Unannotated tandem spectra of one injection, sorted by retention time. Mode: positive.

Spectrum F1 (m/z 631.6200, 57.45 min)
#peak_mz	relative abundance
252.2679	0.13
253.2714	0.03
264.2679	1.00
265.2711	0.30
266.2837	0.08
282.2783	0.19
283.2816	0.06
292.2990	0.03
614.6218	0.05
631.6240	0.03

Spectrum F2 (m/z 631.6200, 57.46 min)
#peak_mz	relative abundance
264.2805	1.00
265.2535	0.33
282.2780	0.08
366.3936	0.04
408.4218	0.04
600.6874	0.11
601.6870	0.13
612.6940	0.74
613.6297	0.77
614.2764	0.04

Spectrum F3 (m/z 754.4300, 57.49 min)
#peak_mz	relative abundance
339.9693	0.17
362.3497	0.35
379.3940	0.36
380.3879	1.00
392.3108	0.30
393.2917	0.11
613.5743	0.19
695.6125	0.12
736.7945	0.19
737.4411	0.44

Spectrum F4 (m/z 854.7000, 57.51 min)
#peak_mz	relative abundance
184.0188	1.00
184.9856	0.08
655.6169	0.10
671.6995	0.02
713.6924	0.33
794.6650	0.09
795.6628	0.09
796.6948	0.02
836.8425	0.03
837.6533	0.02

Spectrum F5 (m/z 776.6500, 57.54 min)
#peak_mz	relative abundance
184.0379	1.00
185.0277	0.10
385.2910	0.16
387.2932	0.04
390.2858	0.10
392.3106	0.41
577.5558	0.06
591.6036	0.18
635.6328	0.06
758.6020	0.08

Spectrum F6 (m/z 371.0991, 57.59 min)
#peak_mz	relative abundance
91.0570	0.17
149.0442	0.03
167.0562	0.01
266.9974	0.06
268.9771	0.08
281.0502	0.02
285.0082	1.00
299.0603	0.06
339.0361	0.02
355.0680	0.38

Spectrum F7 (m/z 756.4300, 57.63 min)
#peak_mz	relative abundance
184.0196	0.22
341.9822	0.25
362.3613	0.37
379.3779	0.30
380.3804	1.00
381.3655	0.32
382.3530	0.32
697.4869	0.41
738.7823	0.27
739.4346	0.74

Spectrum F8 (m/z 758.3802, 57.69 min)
#peak_mz	relative abundance
184.0094	1.00
339.2750	0.13
364.2307	0.30
367.3043	0.20
390.2739	0.04
392.2898	0.69
395.3535	0.12
420.3148	0.64
617.5822	0.04
740.6221	0.23

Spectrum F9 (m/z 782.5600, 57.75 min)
#peak_mz	relative abundance
184.0502	0.36
392.3086	0.06
420.3484	0.06
599.5511	0.18
602.6165	0.04
627.5800	0.03
641.6413	0.14
723.5248	1.00
739.6270	0.04
764.6115	0.03

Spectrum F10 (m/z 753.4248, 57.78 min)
#peak_mz	relative abundance
263.2142	0.01
339.9574	0.17
361.3500	0.35
379.3611	1.00
392.3672	0.01
396.3920	0.01
735.0460	0.01
736.3531	0.41

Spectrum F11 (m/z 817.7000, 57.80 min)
#peak_mz	relative abundance
184.0309	1.00
185.0122	0.23
186.0356	0.06
632.6139	0.05
693.7237	0.01
757.5781	0.02
758.5770	0.02
798.7771	0.10
799.7801	0.23
817.7043	0.02

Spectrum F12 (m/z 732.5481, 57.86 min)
#peak_mz	relative abundance
184.0232	1.00
341.2809	0.09
364.2420	0.07
369.3313	0.02
392.2808	0.35
393.2795	0.04
394.3087	0.03
420.3198	0.09
591.5807	0.12
714.5898	0.10

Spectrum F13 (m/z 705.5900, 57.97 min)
#peak_mz	relative abundance
184.0224	1.00
185.0088	0.07
186.0280	0.02
392.2772	0.02
393.3671	0.03
453.2267	0.09
564.6512	0.02
579.3896	0.87
580.4074	0.02
687.5938	0.11

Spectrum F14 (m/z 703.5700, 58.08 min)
#peak_mz	relative abundance
184.0435	1.00
339.2952	0.04
340.3158	0.05
364.2555	0.17
365.2590	0.14
605.6411	0.01
685.5846	0.21

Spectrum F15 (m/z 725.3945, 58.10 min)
#peak_mz	relative abundance
333.3434	0.21
339.9545	0.18
351.3361	0.90
361.2862	0.23
362.2521	0.31
364.2411	1.00
365.2397	0.89
666.5179	0.56
707.5470	0.50
708.3599	0.49

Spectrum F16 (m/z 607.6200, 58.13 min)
#peak_mz	relative abundance
266.2685	0.18
267.2726	0.16
284.2655	0.04
285.2734	0.03
495.3278	0.05
551.3570	0.43
552.3853	0.04
589.6801	1.00
590.7003	0.03
607.6177	0.07

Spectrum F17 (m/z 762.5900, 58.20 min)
#peak_mz	relative abundance
184.0174	1.00
185.0027	0.22
186.0071	0.07
378.3411	0.03
385.3632	0.01
506.4166	0.03
577.5682	0.35
621.6390	0.06
744.7321	0.01
762.6014	0.04

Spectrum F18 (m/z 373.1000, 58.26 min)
#peak_mz	relative abundance
91.0571	0.16
169.9293	0.03
195.0714	0.03
270.9743	0.09
285.0084	0.22
286.0082	0.19
287.0054	1.00
301.0604	0.06
316.3198	0.08
357.0652	0.53

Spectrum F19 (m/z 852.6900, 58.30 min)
#peak_mz	relative abundance
91.0539	0.02
95.0852	0.03
119.0850	0.02
124.9993	0.02
133.1006	0.02
184.0725	1.00
203.1784	0.03
425.3965	0.20
711.6253	0.10
852.6854	0.92

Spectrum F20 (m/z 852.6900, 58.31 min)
#peak_mz	relative abundance
184.0256	0.05
425.4136	0.01
711.6677	1.00
712.4260	0.04

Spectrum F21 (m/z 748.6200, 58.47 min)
#peak_mz	relative abundance
183.9987	1.00
184.9732	0.08
364.2359	0.56
385.2448	0.20
390.2343	0.05
563.5667	0.03
605.5847	0.03
606.7651	0.03
607.6017	0.21
730.5706	0.12

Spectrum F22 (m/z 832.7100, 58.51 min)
#peak_mz	relative abundance
184.0239	0.13
355.0428	0.11
448.4929	0.04
668.7836	0.09
669.7550	0.29
670.6954	1.00
773.5342	0.12
774.6124	0.05
814.7680	0.05
832.6981	0.05

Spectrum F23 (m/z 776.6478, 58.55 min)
#peak_mz	relative abundance
184.0417	1.00
185.0380	0.04
385.2783	0.12
387.3331	0.03
390.2939	0.08
392.3235	0.31
577.5694	0.06
591.6008	0.17
635.6257	0.12
758.5938	0.05

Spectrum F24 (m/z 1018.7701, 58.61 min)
#peak_mz	relative abundance
607.5173	0.22
680.5475	0.18
736.8054	0.18
866.6738	0.20
882.7015	0.45
910.1853	0.19
933.6282	1.00
1000.6204	0.98
1001.4415	0.26
1010.4225	0.30

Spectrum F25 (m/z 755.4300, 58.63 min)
#peak_mz	relative abundance
363.2973	0.43
379.3385	0.90
381.3596	0.62
392.2948	0.83
393.2534	0.76
614.6366	0.73
695.5133	0.43
696.4817	1.00
737.8539	0.72
738.5243	0.62

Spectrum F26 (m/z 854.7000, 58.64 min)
#peak_mz	relative abundance
184.0189	0.35
184.9496	0.02
655.5985	0.03
711.6884	0.06
712.6955	0.09
713.6912	1.00
714.7878	0.02
794.7513	0.06
795.6407	0.10
796.6857	0.03

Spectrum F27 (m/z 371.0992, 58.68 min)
#peak_mz	relative abundance
91.0570	0.14
149.0445	0.04
266.9973	0.04
268.9768	0.08
281.0502	0.03
285.0081	1.00
299.0602	0.05
324.9409	0.01
339.0352	0.02
355.0680	0.40

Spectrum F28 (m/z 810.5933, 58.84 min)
#peak_mz	relative abundance
184.0109	0.43
448.3780	0.07
625.5690	0.09
630.6710	1.00
632.6983	0.10
648.6940	0.45
669.6667	0.07
750.5846	0.08
751.5924	0.32
792.6623	0.06

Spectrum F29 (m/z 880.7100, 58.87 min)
#peak_mz	relative abundance
184.0122	1.00
184.9776	0.06
579.5276	0.06
607.6729	0.05
621.5490	0.07
739.7111	0.41
793.6017	0.07
821.6299	0.06
862.6713	0.09
863.7208	0.12

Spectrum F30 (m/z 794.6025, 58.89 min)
#peak_mz	relative abundance
184.0367	1.00
264.2622	0.19
521.4744	0.05
523.5095	0.10
614.6707	0.41
616.6967	0.05
632.6842	0.13
653.6313	0.96
735.6022	0.28
776.4963	0.05

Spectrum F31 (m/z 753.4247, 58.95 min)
#peak_mz	relative abundance
339.9778	0.18
361.3370	0.47
362.2511	0.13
364.2505	0.10
379.3521	1.00
392.2894	0.51
393.2988	0.36
612.5865	0.07
735.7863	0.25
736.4588	0.32

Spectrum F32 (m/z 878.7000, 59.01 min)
#peak_mz	relative abundance
184.0190	0.69
577.5547	0.07
579.6638	0.09
605.5643	0.10
737.6692	1.00
742.5702	0.03
791.6303	0.04
796.7200	0.03
819.7195	0.08
861.7838	0.03

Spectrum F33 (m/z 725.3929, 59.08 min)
#peak_mz	relative abundance
333.3294	0.24
339.9697	0.15
351.3195	0.88
361.3409	0.27
362.2489	0.30
364.2454	1.00
365.2489	0.81
666.5132	0.63
707.5936	0.38
708.3860	0.48

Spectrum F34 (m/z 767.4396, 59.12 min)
#peak_mz	relative abundance
184.0104	0.49
339.9762	0.14
375.3831	0.35
393.3971	1.00
625.6263	0.07
626.5942	0.55
707.5851	0.22
708.5346	0.14
749.8425	0.15
750.4874	0.27

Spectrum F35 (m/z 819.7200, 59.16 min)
#peak_mz	relative abundance
184.0223	1.00
185.0100	0.24
186.0086	0.08
463.2233	0.07
634.6299	0.11
678.5487	0.02
760.5925	0.04
800.9032	0.03
801.7434	0.13
802.6910	0.02

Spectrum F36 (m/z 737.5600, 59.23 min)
#peak_mz	relative abundance
95.0852	0.06
146.9805	0.06
155.0098	0.17
184.0725	1.00
185.0763	0.36
186.0771	0.20
211.0356	0.10
323.2498	0.06
331.0069	0.06
548.1339	0.05

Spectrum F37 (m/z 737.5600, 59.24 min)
#peak_mz	relative abundance
184.0094	0.44
263.2092	0.41
591.6652	0.42
601.6048	0.25
613.5764	0.33
663.4846	0.26
681.6699	0.32
702.6671	1.00
719.5900	0.52
720.6170	0.48

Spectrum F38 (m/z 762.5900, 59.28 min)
#peak_mz	relative abundance
184.0601	1.00
185.0463	0.22
186.0501	0.08
378.2602	0.03
385.3024	0.01
577.5771	0.30
621.6928	0.02
744.7093	0.01

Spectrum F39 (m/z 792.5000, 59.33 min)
#peak_mz	relative abundance
184.0079	0.69
418.4401	0.30
435.4698	0.21
436.4478	0.62
605.6027	0.10
606.5892	0.13
607.5917	0.69
651.5859	1.00
733.5496	0.10
775.4857	0.18

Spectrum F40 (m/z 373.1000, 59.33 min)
#peak_mz	relative abundance
91.0569	0.20
270.9760	0.08
278.2800	0.03
285.0084	0.22
286.0083	0.16
287.0049	1.00
301.0569	0.07
316.3224	0.05
357.0646	0.24
364.7147	0.04

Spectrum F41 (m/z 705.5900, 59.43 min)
#peak_mz	relative abundance
184.0070	1.00
184.9604	0.06
185.9815	0.02
392.2419	0.02
393.3325	0.02
453.2357	0.03
564.5684	0.02
579.3777	0.23
580.3532	0.01
687.6459	0.08

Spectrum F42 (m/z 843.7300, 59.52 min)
#peak_mz	relative abundance
184.0287	1.00
185.0414	0.05
459.2790	0.07
505.2609	0.11
658.6989	0.05
702.7935	0.14
783.6790	0.08
784.7625	0.05
785.6064	0.06
825.7062	0.18

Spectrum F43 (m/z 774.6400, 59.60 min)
#peak_mz	relative abundance
183.9997	1.00
184.8771	0.04
385.2585	0.05
390.2620	0.14
510.4220	0.02
589.6658	0.05
633.6189	0.23
731.5068	0.16
732.5736	0.03
756.5916	0.04

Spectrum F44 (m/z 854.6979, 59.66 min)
#peak_mz	relative abundance
184.0176	0.42
597.5471	0.03
601.3856	0.02
655.6099	0.06
713.6839	1.00
714.2878	0.04
794.7529	0.05
795.6222	0.09
796.6230	0.11
837.3899	0.03

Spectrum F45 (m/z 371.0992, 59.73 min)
#peak_mz	relative abundance
91.0570	0.14
129.0548	0.02
149.0434	0.02
266.9982	0.04
268.9767	0.08
281.0515	0.03
285.0081	1.00
299.0592	0.05
339.0377	0.03
355.0680	0.39

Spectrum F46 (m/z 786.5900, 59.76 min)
#peak_mz	relative abundance
184.0239	0.90
339.3032	0.05
364.2717	0.07
392.3092	1.00
395.3635	0.33
420.3402	0.13
448.3907	0.29
474.3992	0.11
645.6420	0.04
768.6918	0.20

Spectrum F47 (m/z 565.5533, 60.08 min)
#peak_mz	relative abundance
141.1286	0.15
155.0299	0.19
169.1203	0.23
183.1493	0.19
239.1673	0.15
253.2286	0.45
281.2646	0.17
291.2889	0.30
297.2471	0.34
309.2469	1.00

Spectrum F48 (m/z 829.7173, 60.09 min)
#peak_mz	relative abundance
184.0174	1.00
184.9145	0.05
573.3891	0.02
630.5995	0.05
667.7908	0.03
688.6699	0.27
770.5516	0.02
771.6270	0.03
811.7827	0.22
829.7078	0.06

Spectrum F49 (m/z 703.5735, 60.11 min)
#peak_mz	relative abundance
184.0043	1.00
184.9032	0.02
339.2705	0.02
340.2816	0.03
364.2314	0.10
365.2586	0.09
685.6094	0.17

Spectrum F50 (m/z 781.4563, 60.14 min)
#peak_mz	relative abundance
184.0239	0.02
339.9521	0.14
389.3918	0.46
392.3022	0.02
407.3834	1.00
420.4380	0.02
656.7278	0.06
657.7415	0.04
721.5611	0.03
764.3582	0.29

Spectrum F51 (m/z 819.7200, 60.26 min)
#peak_mz	relative abundance
184.0363	1.00
185.0174	0.22
186.0167	0.08
463.2024	0.07
634.6213	0.16
678.6808	0.03
695.7451	0.03
760.6044	0.04
800.8480	0.04
801.7433	0.13

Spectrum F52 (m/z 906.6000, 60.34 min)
#peak_mz	relative abundance
183.9863	0.96
355.0730	0.52
429.0576	1.00
620.6038	0.17
646.6754	0.26
765.6263	0.74
770.7833	0.21
821.5820	0.18
847.6375	0.18
888.9929	0.19

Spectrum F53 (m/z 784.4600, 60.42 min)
#peak_mz	relative abundance
183.9995	0.68
390.3760	0.36
407.4106	0.29
408.4106	1.00
409.4133	0.34
410.4216	0.32
724.5098	0.62
725.5123	0.26
766.8403	0.18
767.4876	0.35

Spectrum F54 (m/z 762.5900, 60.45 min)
#peak_mz	relative abundance
184.0125	1.00
185.0065	0.23
186.0298	0.08
378.2715	0.02
497.3681	0.01
577.5529	0.24
621.6432	0.10
744.6755	0.02

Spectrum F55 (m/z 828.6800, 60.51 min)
#peak_mz	relative abundance
184.0152	1.00
588.5690	0.03
628.6359	0.04
629.5933	0.36
643.7081	0.05
666.6897	0.23
687.6950	0.83
769.4960	0.13
770.5781	0.03
810.7737	0.10

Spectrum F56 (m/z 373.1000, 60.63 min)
#peak_mz	relative abundance
91.0572	0.16
149.0456	0.03
270.9723	0.06
271.3360	0.03
285.0089	0.26
286.0095	0.15
287.0051	1.00
301.0551	0.05
316.3196	0.05
357.0655	0.49

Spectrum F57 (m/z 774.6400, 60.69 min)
#peak_mz	relative abundance
184.0377	1.00
185.0079	0.04
385.2799	0.04
390.2789	0.12
510.4962	0.02
589.6504	0.03
633.6035	0.15
731.5525	0.10
756.5524	0.03
774.6494	0.06

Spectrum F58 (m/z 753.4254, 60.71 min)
#peak_mz	relative abundance
339.9988	0.15
361.3126	0.57
362.2564	0.26
364.3365	0.17
379.3737	0.95
392.2905	1.00
393.3007	0.88
612.5752	0.19
735.6556	0.46
736.4495	0.35

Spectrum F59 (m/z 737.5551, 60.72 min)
#peak_mz	relative abundance
95.0853	0.06
155.0098	0.19
184.0726	1.00
185.0762	0.36
186.0766	0.22
288.2634	0.05
300.6740	0.06
513.2543	0.05
544.1324	0.05
643.2685	0.05

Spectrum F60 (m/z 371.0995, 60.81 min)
#peak_mz	relative abundance
91.0571	0.14
149.0444	0.03
167.0544	0.01
266.9976	0.05
268.9769	0.07
281.0492	0.03
285.0082	1.00
299.0605	0.05
339.0371	0.03
355.0679	0.42

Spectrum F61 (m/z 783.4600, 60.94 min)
#peak_mz	relative abundance
146.9811	0.14
184.0725	1.00
185.0764	0.13
261.9215	0.03
317.9685	0.03
358.3177	0.03
371.4486	0.03
493.4482	0.03
600.5044	0.08
711.1234	0.03

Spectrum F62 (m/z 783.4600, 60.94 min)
#peak_mz	relative abundance
184.0529	0.72
389.4047	0.18
407.4027	0.35
408.4748	0.20
409.4261	0.36
599.5441	0.19
600.5707	0.16
723.5368	0.96
724.5620	1.00
766.5085	0.24

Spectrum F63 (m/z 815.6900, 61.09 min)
#peak_mz	relative abundance
184.0188	1.00
184.8310	0.04
629.5535	0.02
630.6031	0.14
674.6643	0.02
756.6190	0.02
757.6713	0.03
797.7534	0.23
798.6098	0.01
799.6783	0.01

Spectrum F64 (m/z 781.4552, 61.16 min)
#peak_mz	relative abundance
183.9958	0.05
339.9770	0.14
389.3974	0.44
392.3224	0.05
407.3908	1.00
656.6956	0.05
657.6560	0.03
721.6009	0.07
722.5305	0.05
764.3463	0.32

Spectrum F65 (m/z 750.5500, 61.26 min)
#peak_mz	relative abundance
184.0310	0.09
359.2315	0.05
361.2498	0.19
364.2646	1.00
365.3016	0.05
387.2867	0.43
390.2640	0.71
392.2935	0.25
609.5588	0.15
732.5969	0.34

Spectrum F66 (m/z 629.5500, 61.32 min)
#peak_mz	relative abundance
203.1108	0.04
267.2111	0.04
271.2180	0.09
289.2313	0.07
341.3044	1.00
342.3002	0.45
343.2815	0.23
345.2718	0.22
611.5037	0.06
612.5057	0.04

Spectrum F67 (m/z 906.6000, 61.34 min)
#peak_mz	relative abundance
183.9866	1.00
283.1901	0.10
646.5270	0.15
765.8373	0.39
770.7408	0.14
819.6614	0.08
821.6406	0.19
847.7487	0.09
888.8611	0.10
889.7648	0.09

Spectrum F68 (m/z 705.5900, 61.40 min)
#peak_mz	relative abundance
184.0275	1.00
185.0098	0.06
186.0589	0.02
393.2754	0.01
453.2801	0.02
564.6436	0.01
579.3812	0.17
687.6269	0.12
688.5334	0.01

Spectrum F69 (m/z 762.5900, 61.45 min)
#peak_mz	relative abundance
184.0358	1.00
185.0158	0.22
186.0222	0.08
378.2636	0.02
577.5449	0.24
621.6517	0.15
744.7296	0.01
745.6589	0.01
762.5906	0.04

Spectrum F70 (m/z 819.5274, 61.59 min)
#peak_mz	relative abundance
184.0246	0.66
185.0003	0.10
321.9523	0.13
445.4894	0.51
463.4552	1.00
634.7226	0.13
678.7538	0.08
800.8275	0.07
801.9491	0.08
802.5772	0.12

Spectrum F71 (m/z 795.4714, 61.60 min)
#peak_mz	relative abundance
184.0439	1.00
340.0032	0.14
403.4451	0.39
421.4149	0.98
654.6218	0.37
670.7374	0.09
735.6523	0.29
736.6097	0.19
777.5504	0.16
778.5041	0.23

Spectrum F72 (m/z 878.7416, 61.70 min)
#peak_mz	relative abundance
467.3363	0.02
551.4905	0.01
579.4713	0.68
580.1175	0.03
603.5534	1.00
604.3284	0.03
819.6798	0.07
861.1606	0.03
861.7744	0.13

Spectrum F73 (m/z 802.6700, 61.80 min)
#peak_mz	relative abundance
184.0497	1.00
185.0843	0.03
603.6116	0.15
617.6235	0.07
661.6828	0.87
743.5542	0.03
759.6780	0.08
784.7371	0.03
785.6392	0.04
794.0901	0.02

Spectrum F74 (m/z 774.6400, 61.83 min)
#peak_mz	relative abundance
184.0417	1.00
185.0290	0.03
385.2681	0.06
390.2691	0.19
589.6605	0.04
633.6096	0.18
731.5187	0.17
732.5319	0.02
756.5835	0.05
757.5075	0.02

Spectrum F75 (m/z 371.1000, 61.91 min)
#peak_mz	relative abundance
91.0571	0.14
149.0440	0.03
167.0547	0.02
266.9976	0.05
268.9772	0.09
281.0493	0.04
285.0083	1.00
299.0603	0.05
339.0370	0.03
355.0681	0.40

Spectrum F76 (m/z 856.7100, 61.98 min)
#peak_mz	relative abundance
184.0188	1.00
281.1317	0.09
575.4626	0.12
580.5671	0.05
581.5841	0.07
599.5177	0.09
601.4908	0.18
715.6990	0.22
769.5822	0.07
839.6343	0.08

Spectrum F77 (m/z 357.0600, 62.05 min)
#peak_mz	relative abundance
267.0602	0.16
268.0152	0.18
269.0199	1.00
285.1505	0.03
287.0274	0.08
301.1404	0.03
338.3164	0.02
339.2437	0.10
340.3252	0.04
341.0812	0.06

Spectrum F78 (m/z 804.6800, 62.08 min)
#peak_mz	relative abundance
184.0159	1.00
420.3609	0.05
533.5729	0.05
547.5732	0.04
605.5843	0.88
619.6655	0.11
663.6825	0.20
745.5281	0.19
746.5438	0.03
786.5862	0.05

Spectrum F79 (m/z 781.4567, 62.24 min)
#peak_mz	relative abundance
184.0041	0.10
339.9728	0.13
389.4038	0.42
392.3172	0.10
407.4078	1.00
640.6820	0.13
721.5049	0.21
722.5208	0.18
763.7742	0.13
764.4904	0.24

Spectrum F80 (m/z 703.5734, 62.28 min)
#peak_mz	relative abundance
184.0410	1.00
339.2689	0.02
340.2668	0.03
364.2468	0.12
365.2606	0.11
605.5975	0.02
685.6089	0.19

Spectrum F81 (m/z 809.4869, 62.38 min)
#peak_mz	relative abundance
183.9896	0.12
339.9562	0.12
417.4110	0.46
435.4210	1.00
436.3263	0.01
537.4843	0.02
625.5282	0.02
749.5051	0.10
750.5422	0.06
792.3527	0.21

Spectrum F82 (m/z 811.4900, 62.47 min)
#peak_mz	relative abundance
184.0478	0.62
417.4598	0.46
418.4721	0.40
419.4893	0.42
435.4713	1.00
436.4857	0.89
437.4774	0.93
630.6763	0.29
751.5953	0.39
794.5001	0.41

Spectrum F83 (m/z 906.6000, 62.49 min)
#peak_mz	relative abundance
183.9643	1.00
311.3122	0.17
607.7083	0.17
646.5427	0.36
770.7296	0.25
819.4771	0.20
847.6604	0.28
863.6990	0.17
888.7724	0.17
889.8010	0.17

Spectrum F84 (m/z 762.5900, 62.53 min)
#peak_mz	relative abundance
184.0145	1.00
184.9861	0.23
186.0067	0.10
378.2452	0.04
385.2832	0.02
495.5187	0.02
577.5424	0.54
621.6639	0.12
719.5601	0.02
744.6732	0.02

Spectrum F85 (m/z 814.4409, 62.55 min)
#peak_mz	relative abundance
184.0157	0.69
339.2651	0.11
392.2802	0.39
420.2984	0.20
423.3495	0.17
476.4049	0.57
629.5983	1.00
755.6485	0.11
796.7079	0.23
797.6745	0.17

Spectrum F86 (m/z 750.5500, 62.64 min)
#peak_mz	relative abundance
184.0311	0.08
359.2331	0.09
361.2539	0.18
364.2232	1.00
365.2290	0.05
387.2798	0.43
390.2648	0.73
392.2260	0.23
609.5380	0.14
732.5361	0.34

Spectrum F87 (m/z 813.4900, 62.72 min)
#peak_mz	relative abundance
184.0484	0.52
207.9959	0.11
419.4595	0.11
436.4554	0.11
437.5005	0.19
605.6449	0.07
627.6191	0.14
628.6108	1.00
753.6207	0.10
795.7223	0.15

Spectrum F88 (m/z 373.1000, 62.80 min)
#peak_mz	relative abundance
91.0570	0.23
146.0384	0.07
189.1477	0.08
206.8671	0.08
285.0064	0.20
286.0063	0.20
287.0047	1.00
299.9791	0.08
301.0620	0.09
357.0647	0.49

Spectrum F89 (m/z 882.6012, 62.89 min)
#peak_mz	relative abundance
184.0157	1.00
283.0292	0.11
287.0070	0.14
621.5921	0.16
622.5032	0.57
741.7053	0.30
795.5669	0.34
823.6482	0.16
864.8304	0.20
865.7440	0.15

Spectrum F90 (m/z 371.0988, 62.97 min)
#peak_mz	relative abundance
91.0570	0.14
111.0438	0.01
149.0435	0.02
266.9984	0.04
268.9760	0.07
281.0494	0.04
285.0082	1.00
299.0602	0.04
339.0339	0.03
355.0681	0.32

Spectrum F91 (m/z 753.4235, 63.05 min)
#peak_mz	relative abundance
361.3279	0.40
362.2884	0.29
364.2682	0.15
365.2950	0.12
379.3977	0.56
392.3044	1.00
393.3032	0.93
612.6454	0.18
735.5493	0.45
736.4793	0.22

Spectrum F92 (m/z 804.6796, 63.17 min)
#peak_mz	relative abundance
184.0380	1.00
420.3986	0.04
533.4744	0.08
605.6194	0.70
619.6695	0.09
663.6796	0.08
745.5534	0.21
746.6202	0.04
786.7550	0.05
787.6699	0.04

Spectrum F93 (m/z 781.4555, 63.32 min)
#peak_mz	relative abundance
339.9271	0.15
389.3620	0.48
407.3842	1.00
509.5015	0.20
510.4695	0.22
640.5989	0.14
721.5026	0.27
722.5302	0.24
763.6557	0.14
764.5428	0.33

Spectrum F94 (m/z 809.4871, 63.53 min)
#peak_mz	relative abundance
184.0423	0.30
339.9815	0.11
417.4474	0.43
435.4600	1.00
537.5475	0.07
684.6992	0.05
749.5745	0.33
750.6505	0.21
791.8138	0.07
792.5270	0.18

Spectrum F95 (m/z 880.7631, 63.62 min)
#peak_mz	relative abundance
184.0150	0.02
553.4833	0.12
579.4963	0.41
581.5173	0.12
605.5851	1.00
606.2651	0.03
607.5035	0.04
862.4841	0.01
863.7390	0.18

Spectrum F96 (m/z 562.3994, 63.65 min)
#peak_mz	relative abundance
280.3173	0.07
309.1861	0.08
475.1247	0.06
499.4004	0.09
526.5021	0.15
527.4771	0.09
544.4719	1.00
545.3976	0.34
553.1743	0.10
554.1745	0.08

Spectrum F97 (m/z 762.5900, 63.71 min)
#peak_mz	relative abundance
184.0242	1.00
185.0228	0.21
186.0038	0.09
378.2759	0.03
385.3444	0.01
577.5389	0.43
578.5492	0.01
621.6414	0.05
719.5776	0.01
744.6168	0.02

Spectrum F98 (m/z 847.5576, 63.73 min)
#peak_mz	relative abundance
184.0199	0.40
184.9562	0.06
321.9724	0.15
473.5015	0.54
491.5212	1.00
662.6937	0.18
787.7201	0.05
828.7787	0.07
829.7726	0.08
830.6610	0.14

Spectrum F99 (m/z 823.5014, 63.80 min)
#peak_mz	relative abundance
184.0220	0.44
431.4771	0.56
449.4555	1.00
549.5165	0.24
550.5707	0.23
551.5863	0.27
552.5373	0.22
763.6083	0.14
805.8149	0.15
806.6110	0.17

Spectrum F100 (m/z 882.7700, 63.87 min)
#peak_mz	relative abundance
111.0440	0.02
124.9996	0.02
184.0724	1.00
185.0765	0.02
283.0191	0.03
286.9891	0.02
455.1974	0.03
456.1967	0.02
607.5584	0.02
658.3784	0.01

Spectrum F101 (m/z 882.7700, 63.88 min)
#peak_mz	relative abundance
508.5510	0.12
579.5405	0.12
580.5166	0.44
581.5096	0.50
582.4966	0.12
583.4910	0.10
605.5893	0.19
606.6105	0.69
607.5968	1.00
865.6199	0.54

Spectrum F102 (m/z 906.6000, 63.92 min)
#peak_mz	relative abundance
184.0494	0.37
283.1235	0.18
579.5255	0.39
605.5958	0.40
607.5429	0.20
631.6030	0.94
646.6974	0.22
770.6810	0.26
847.7396	0.67
889.7521	1.00

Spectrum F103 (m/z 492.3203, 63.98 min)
#peak_mz	relative abundance
159.0512	0.63
211.1239	0.51
214.7866	0.52
319.3872	0.51
331.2387	0.44
363.1696	0.52
380.1707	1.00
418.2230	0.61
425.8301	0.50
436.2299	0.51

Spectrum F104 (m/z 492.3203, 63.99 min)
#peak_mz	relative abundance
380.3642	0.02
410.4153	0.01
419.2989	0.02
435.2718	0.02
436.2092	0.16
437.3235	0.01
474.2857	0.19
475.3295	1.00
476.5334	0.01
483.5532	0.08

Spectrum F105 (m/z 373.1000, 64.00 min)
#peak_mz	relative abundance
91.0570	0.20
93.0540	0.05
268.9933	0.04
270.9743	0.08
285.0085	0.26
286.0088	0.16
287.0054	1.00
301.0578	0.04
316.3191	0.10
357.0651	0.10

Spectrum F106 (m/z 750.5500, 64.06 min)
#peak_mz	relative abundance
184.0074	0.07
359.2632	0.07
361.2758	0.19
364.2573	1.00
365.2565	0.08
387.2796	0.49
390.2891	0.75
392.3082	0.30
609.5584	0.15
732.6413	0.33

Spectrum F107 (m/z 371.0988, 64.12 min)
#peak_mz	relative abundance
91.0570	0.14
129.0538	0.02
149.0442	0.03
266.9953	0.05
268.9772	0.07
281.0500	0.03
285.0081	1.00
299.0607	0.06
339.0358	0.03
355.0678	0.38

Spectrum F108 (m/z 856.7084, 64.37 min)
#peak_mz	relative abundance
184.0095	1.00
537.5426	0.16
555.5197	0.11
575.5021	0.17
580.6689	0.11
581.5468	0.19
715.7066	0.10
769.5521	0.23
797.5944	0.13
839.8338	0.38

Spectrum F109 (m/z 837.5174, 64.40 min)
#peak_mz	relative abundance
339.9935	0.10
349.4164	0.01
361.4077	0.01
445.5035	0.52
463.4855	1.00
652.6378	0.07
777.6620	0.01
778.7424	0.05
819.7688	0.02
820.5454	0.10

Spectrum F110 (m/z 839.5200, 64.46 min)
#peak_mz	relative abundance
445.4766	0.50
446.4858	0.48
447.4923	0.46
463.4550	0.95
464.4827	0.98
465.4995	1.00
654.6085	0.32
780.7393	0.19
821.6803	0.19
822.4984	0.27

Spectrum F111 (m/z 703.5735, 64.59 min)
#peak_mz	relative abundance
183.9987	1.00
339.3887	0.02
340.2959	0.03
364.2514	0.10
365.2488	0.09
605.5714	0.02
685.6122	0.18
695.1934	0.01

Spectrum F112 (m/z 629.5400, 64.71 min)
#peak_mz	relative abundance
163.1611	0.03
267.2467	0.05
271.2068	0.09
289.2049	0.07
341.2964	1.00
342.3078	0.41
343.2828	0.25
345.2608	0.24
555.6179	0.04
611.5179	0.06

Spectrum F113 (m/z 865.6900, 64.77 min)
#peak_mz	relative abundance
95.0851	0.04
109.1006	0.05
184.0728	0.04
197.0800	1.00
198.0832	0.46
199.0854	0.08
289.0855	0.04
682.6440	0.04
834.6829	0.04
865.6924	0.60

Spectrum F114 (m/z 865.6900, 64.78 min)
#peak_mz	relative abundance
197.0338	0.88
198.0293	0.39
669.7566	0.29
780.5873	0.29
783.6699	0.39
806.6813	1.00
833.7756	0.81
834.8818	0.25
847.6897	0.72
848.4626	0.27

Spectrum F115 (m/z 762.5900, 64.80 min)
#peak_mz	relative abundance
184.0159	1.00
185.0355	0.25
186.0140	0.09
378.2950	0.03
505.4017	0.01
523.2233	0.01
577.5492	0.47
621.5714	0.04
719.6282	0.01
744.5862	0.02

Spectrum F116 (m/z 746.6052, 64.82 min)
#peak_mz	relative abundance
184.0464	1.00
185.1123	0.02
605.5873	0.66
703.5659	0.11
728.6422	0.02
729.6996	0.02

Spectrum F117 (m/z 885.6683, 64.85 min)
#peak_mz	relative abundance
184.0725	0.32
185.0761	0.03
237.1688	0.01
283.0176	0.14
603.5326	0.02
625.5164	0.01
885.6678	1.00

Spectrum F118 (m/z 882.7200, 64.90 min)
#peak_mz	relative abundance
184.0823	0.18
535.5448	0.31
561.5218	0.20
597.5847	0.17
611.6202	0.11
622.5307	0.24
623.5364	0.24
637.6025	0.13
795.6185	0.16
865.7609	1.00

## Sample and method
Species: Homo sapiens
MS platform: LTQ Orbitrap Velos
Study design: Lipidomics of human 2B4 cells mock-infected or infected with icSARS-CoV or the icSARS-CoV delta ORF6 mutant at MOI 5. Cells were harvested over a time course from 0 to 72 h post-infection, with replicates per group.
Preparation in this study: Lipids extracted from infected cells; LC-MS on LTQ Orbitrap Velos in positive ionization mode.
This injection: method: lipidomics, positive ionization, LTQ Orbitrap Velos; strain: 2B4; material: cells; treatment: icSARS-CoV infection; time: 12 h post-infection; dose: MOI 5
Study: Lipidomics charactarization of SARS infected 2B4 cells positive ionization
